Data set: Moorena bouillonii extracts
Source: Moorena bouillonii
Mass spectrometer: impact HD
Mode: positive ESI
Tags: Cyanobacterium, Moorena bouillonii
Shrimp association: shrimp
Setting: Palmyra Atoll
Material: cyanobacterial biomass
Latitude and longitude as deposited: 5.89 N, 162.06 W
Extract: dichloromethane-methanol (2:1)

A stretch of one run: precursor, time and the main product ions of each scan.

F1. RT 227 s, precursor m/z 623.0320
BEGIN PEAKS
623.032 / 100
558.015 / 26
541.006 / 9
540.004 / 80
478.983 / 4
477.986 / 32
475.989 / 17
457.979 / 5
455.983 / 17
415.967 / 11
413.970 / 12
395.959 / 4
393.964 / 18
353.946 / 4
351.953 / 7
333.940 / 4
331.944 / 9
290.916 / 4
289.931 / 5
287.935 / 4
END PEAKS

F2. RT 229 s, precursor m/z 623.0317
BEGIN PEAKS
623.032 / 100
558.015 / 27
541.007 / 10
540.004 / 87
478.985 / 4
477.985 / 33
475.990 / 19
457.978 / 6
455.982 / 18
415.967 / 11
413.971 / 12
395.961 / 4
393.964 / 20
373.957 / 4
353.946 / 4
351.951 / 7
333.941 / 3
331.944 / 11
289.931 / 6
287.935 / 4
269.923 / 4
END PEAKS

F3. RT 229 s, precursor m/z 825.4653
BEGIN PEAKS
825.468 / 100
823.526 / 5
751.427 / 10
553.296 / 6
END PEAKS

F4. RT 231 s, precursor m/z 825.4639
BEGIN PEAKS
825.465 / 100
752.419 / 6
751.429 / 6
644.003 / 6
END PEAKS

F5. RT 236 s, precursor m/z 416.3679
BEGIN PEAKS
416.365 / 28
313.286 / 5
312.287 / 32
311.284 / 100
311.233 / 4
150.090 / 9
133.080 / 18
132.077 / 92
123.053 / 5
116.025 / 7
114.064 / 12
88.046 / 6
END PEAKS

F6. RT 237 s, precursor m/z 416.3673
BEGIN PEAKS
416.367 / 23
313.289 / 4
312.290 / 12
311.283 / 100
150.089 / 5
133.079 / 6
132.077 / 76
114.064 / 13
88.045 / 8
70.031 / 5
END PEAKS

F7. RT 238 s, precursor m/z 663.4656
BEGIN PEAKS
663.467 / 100
483.361 / 4
313.262 / 4
245.125 / 3
227.107 / 2
END PEAKS

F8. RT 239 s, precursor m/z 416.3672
BEGIN PEAKS
416.369 / 19
414.273 / 5
312.286 / 16
311.284 / 100
150.089 / 7
132.077 / 87
114.064 / 10
109.071 / 3
88.045 / 5
END PEAKS

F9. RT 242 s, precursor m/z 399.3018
BEGIN PEAKS
399.302 / 100
217.087 / 1
206.097 / 1
133.945 / 1
115.934 / 2
END PEAKS

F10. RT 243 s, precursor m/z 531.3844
BEGIN PEAKS
531.385 / 100
312.287 / 2
311.284 / 11
243.159 / 2
102.062 / 1
END PEAKS

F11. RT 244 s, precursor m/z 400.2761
BEGIN PEAKS
400.275 / 100
206.098 / 1
188.084 / 1
115.934 / 1
105.041 / 1
END PEAKS

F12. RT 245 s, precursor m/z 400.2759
BEGIN PEAKS
400.276 / 100
206.097 / 1
END PEAKS

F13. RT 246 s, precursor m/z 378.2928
BEGIN PEAKS
378.292 / 15
195.153 / 5
185.116 / 9
184.113 / 100
177.144 / 11
167.106 / 9
166.101 / 100
148.089 / 4
139.105 / 3
138.104 / 35
137.110 / 4
135.091 / 5
135.056 / 10
133.064 / 4
125.071 / 6
121.075 / 10
109.075 / 10
107.058 / 12
96.050 / 3
95.055 / 5
83.054 / 9
81.038 / 5
END PEAKS

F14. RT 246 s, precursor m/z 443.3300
BEGIN PEAKS
443.330 / 100
400.277 / 11
123.016 / 4
END PEAKS

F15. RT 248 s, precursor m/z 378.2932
BEGIN PEAKS
378.291 / 20
329.236 / 3
195.156 / 3
185.118 / 7
184.113 / 100
177.144 / 9
167.104 / 10
166.101 / 88
164.085 / 4
148.089 / 5
138.104 / 26
135.056 / 11
125.070 / 6
123.091 / 4
121.075 / 10
111.053 / 3
109.073 / 6
109.038 / 5
107.057 / 7
97.071 / 6
83.054 / 4
END PEAKS

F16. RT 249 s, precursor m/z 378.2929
BEGIN PEAKS
378.293 / 18
294.192 / 3
195.154 / 4
185.117 / 9
184.114 / 100
177.142 / 5
167.104 / 9
166.101 / 85
148.089 / 6
138.104 / 23
135.055 / 6
123.088 / 4
121.075 / 9
111.088 / 3
111.051 / 4
109.072 / 6
107.058 / 7
97.073 / 4
95.055 / 4
93.040 / 4
81.037 / 7
END PEAKS

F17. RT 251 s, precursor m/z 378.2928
BEGIN PEAKS
378.295 / 15
305.207 / 5
193.065 / 7
185.120 / 10
184.114 / 51
167.107 / 10
166.101 / 100
164.082 / 5
148.091 / 9
138.105 / 25
135.055 / 8
121.075 / 11
109.074 / 10
107.057 / 11
95.056 / 8
83.055 / 8
END PEAKS

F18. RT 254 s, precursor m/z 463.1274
BEGIN PEAKS
356.064 / 6
355.062 / 6
301.049 / 13
300.050 / 26
299.050 / 86
297.073 / 4
286.998 / 4
284.998 / 14
284.019 / 4
283.029 / 6
282.043 / 10
281.037 / 27
266.982 / 5
227.027 / 9
226.028 / 21
225.027 / 100
224.050 / 10
223.048 / 58
208.020 / 5
207.015 / 16
167.032 / 4
149.021 / 10
END PEAKS

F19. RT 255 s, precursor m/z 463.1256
BEGIN PEAKS
461.310 / 5
359.025 / 3
356.059 / 6
355.060 / 13
301.050 / 13
300.050 / 21
299.050 / 100
286.001 / 3
284.997 / 16
283.018 / 9
282.038 / 11
281.040 / 28
266.982 / 5
227.027 / 11
226.032 / 18
225.027 / 75
224.049 / 11
223.046 / 53
208.017 / 5
207.015 / 18
167.034 / 6
73.014 / 4
END PEAKS

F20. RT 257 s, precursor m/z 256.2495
BEGIN PEAKS
256.249 / 100
228.215 / 3
158.135 / 3
130.095 / 4
102.061 / 13
95.057 / 3
88.044 / 8
81.040 / 3
END PEAKS

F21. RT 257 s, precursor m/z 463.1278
BEGIN PEAKS
355.061 / 14
303.008 / 7
302.048 / 5
301.049 / 23
300.051 / 21
299.050 / 100
286.994 / 5
285.999 / 8
284.999 / 14
283.017 / 8
282.039 / 11
281.039 / 31
268.991 / 5
227.019 / 9
226.029 / 8
225.027 / 99
224.045 / 10
223.048 / 41
207.013 / 15
167.037 / 12
149.022 / 5
73.014 / 5
END PEAKS

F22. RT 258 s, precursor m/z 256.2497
BEGIN PEAKS
256.250 / 100
212.231 / 2
130.098 / 2
123.091 / 2
121.075 / 3
116.079 / 4
107.058 / 4
102.062 / 16
97.071 / 3
97.037 / 3
88.045 / 4
83.053 / 3
81.039 / 2
79.021 / 4
END PEAKS

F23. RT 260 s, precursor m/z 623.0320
BEGIN PEAKS
623.032 / 100
558.015 / 29
541.006 / 10
540.004 / 83
477.986 / 32
475.990 / 17
457.981 / 5
455.983 / 16
415.967 / 12
413.972 / 11
395.959 / 4
393.964 / 18
353.946 / 4
351.952 / 7
333.941 / 4
331.944 / 10
289.932 / 6
125.966 / 4
END PEAKS

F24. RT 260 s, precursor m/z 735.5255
BEGIN PEAKS
735.524 / 100
559.428 / 4
325.224 / 5
309.233 / 7
286.238 / 2
285.232 / 2
223.191 / 4
217.185 / 1
99.015 / 2
END PEAKS

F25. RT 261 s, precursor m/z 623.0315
BEGIN PEAKS
623.032 / 100
559.017 / 4
558.016 / 31
541.007 / 10
540.004 / 89
478.984 / 4
477.986 / 34
475.989 / 21
457.978 / 6
455.982 / 17
415.965 / 13
413.971 / 12
393.963 / 21
373.958 / 4
353.947 / 4
351.951 / 8
331.944 / 11
311.936 / 4
291.926 / 4
290.915 / 4
289.931 / 7
287.935 / 4
END PEAKS

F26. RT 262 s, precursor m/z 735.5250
BEGIN PEAKS
735.525 / 100
560.437 / 1
559.430 / 5
325.229 / 6
310.236 / 2
309.228 / 8
285.229 / 5
251.188 / 2
223.189 / 6
215.161 / 1
141.102 / 2
135.091 / 1
109.074 / 1
END PEAKS

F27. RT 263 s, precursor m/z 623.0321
BEGIN PEAKS
623.032 / 100
558.015 / 25
541.006 / 8
540.004 / 82
478.985 / 4
477.985 / 30
475.989 / 18
457.980 / 5
455.983 / 17
415.967 / 12
413.971 / 11
395.960 / 3
393.965 / 18
373.958 / 3
353.946 / 4
351.952 / 7
331.944 / 10
290.916 / 3
289.932 / 6
287.935 / 3
269.925 / 4
END PEAKS

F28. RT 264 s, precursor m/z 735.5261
BEGIN PEAKS
735.523 / 100
644.016 / 3
560.439 / 3
559.436 / 4
325.226 / 11
310.234 / 4
309.231 / 20
307.218 / 2
286.234 / 2
285.232 / 8
251.185 / 3
235.190 / 3
233.179 / 3
223.191 / 8
217.176 / 2
205.177 / 4
147.092 / 2
69.035 / 2
END PEAKS

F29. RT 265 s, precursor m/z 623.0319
BEGIN PEAKS
623.032 / 100
558.015 / 27
541.007 / 10
540.004 / 83
477.986 / 32
475.989 / 19
457.979 / 5
455.983 / 16
415.966 / 11
413.971 / 12
393.964 / 18
373.956 / 4
353.947 / 4
351.952 / 8
333.940 / 4
331.943 / 9
289.931 / 6
269.925 / 3
END PEAKS

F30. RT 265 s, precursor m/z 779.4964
BEGIN PEAKS
779.495 / 100
777.479 / 17
512.296 / 3
511.283 / 18
509.265 / 6
END PEAKS
